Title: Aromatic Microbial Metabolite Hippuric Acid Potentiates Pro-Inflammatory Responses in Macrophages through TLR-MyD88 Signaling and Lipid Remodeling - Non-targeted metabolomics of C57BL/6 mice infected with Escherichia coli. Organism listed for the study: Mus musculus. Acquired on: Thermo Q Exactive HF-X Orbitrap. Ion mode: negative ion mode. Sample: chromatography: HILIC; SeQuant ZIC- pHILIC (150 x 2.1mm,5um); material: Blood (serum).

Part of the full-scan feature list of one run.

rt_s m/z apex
494 96.985 2.0e5
494 355.098 1.2e5
495 143.108 5.5e6
495 115.076 5.4e6
495 129.092 2.8e6
495 474.843 1.3e6
495 370.869 8.2e5
495 147.030 3.8e5
495 552.821 1.8e5
495 492.853 1.4e5
496 112.986 1.0e6
496 134.973 3.2e5
496 250.945 1.9e5
497 297.153 2.1e5
497 489.067 1.3e5
497 484.880 1.1e5
499 102.056 7.6e5
499 216.088 1.4e5
499 163.061 1.1e5
500 93.035 5.4e6
500 154.947 2.6e6
500 116.928 2.1e6
500 310.902 1.7e6
500 173.957 1.6e6
500 292.891 1.3e6
500 396.865 1.3e6
500 174.955 8.6e5
500 335.902 5.7e5
500 194.940 5.5e5
500 233.924 5.3e5
500 395.869 3.5e5
500 234.921 2.1e5
500 312.891 2.1e5
500 412.825 2.1e5
500 366.035 1.9e5
500 288.058 1.0e5
500 362.058 1.0e5
501 166.994 8.8e5
501 174.947 4.6e5
501 206.047 2.9e5
501 250.037 2.0e5
502 194.906 4.7e6
502 170.997 1.1e6
502 311.169 4.4e5
503 252.924 4.8e5
503 411.090 4.6e5
503 237.091 1.6e5
503 172.967 1.4e5
503 172.962 1.2e5
504 221.010 7.1e5
504 276.021 2.3e5
504 307.993 1.9e5
504 443.028 1.7e5
504 394.976 1.3e5
504 125.061 9.3e4
505 171.139 1.8e6
505 95.980 1.3e6
505 311.902 3.7e5
505 473.846 3.4e5
505 406.902 2.7e5
505 430.835 2.5e5
505 398.862 2.4e5
505 135.945 2.1e5
505 330.853 2.0e5
505 534.810 1.8e5
505 294.889 1.7e5
505 156.944 1.5e5
505 456.832 1.0e5
507 115.076 5.3e6
507 293.891 2.8e5
507 328.855 1.9e5
507 252.876 1.8e5
507 330.902 1.8e5
507 172.953 1.4e5
507 348.912 1.3e5
507 348.864 1.1e5
508 174.899 2.5e5
508 155.947 2.3e5
509 172.901 2.4e5
509 266.151 9.2e4
510 250.878 1.6e5
511 299.054 7.9e5
512 170.997 1.1e6
513 93.034 5.2e6
513 173.045 1.7e5
514 265.148 4.7e5
514 187.061 1.5e5
514 294.037 1.4e5
514 349.205 1.0e5
514 376.003 1.0e5
516 116.928 2.2e6
516 296.023 1.2e5
516 312.105 1.2e5
516 206.929 1.1e5
516 77.028 1.0e5
517 297.027 3.9e6
517 284.906 1.1e5
517 94.973 1.1e5
518 73.029 3.0e6
518 95.980 1.3e6
